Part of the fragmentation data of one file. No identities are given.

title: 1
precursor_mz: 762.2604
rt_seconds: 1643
mz: [762.2618, 746.2696, 745.2509, 744.2497, 702.2354, 684.2241, 642.2145]
rel: [9999, 147, 382, 1037, 77, 64, 59]
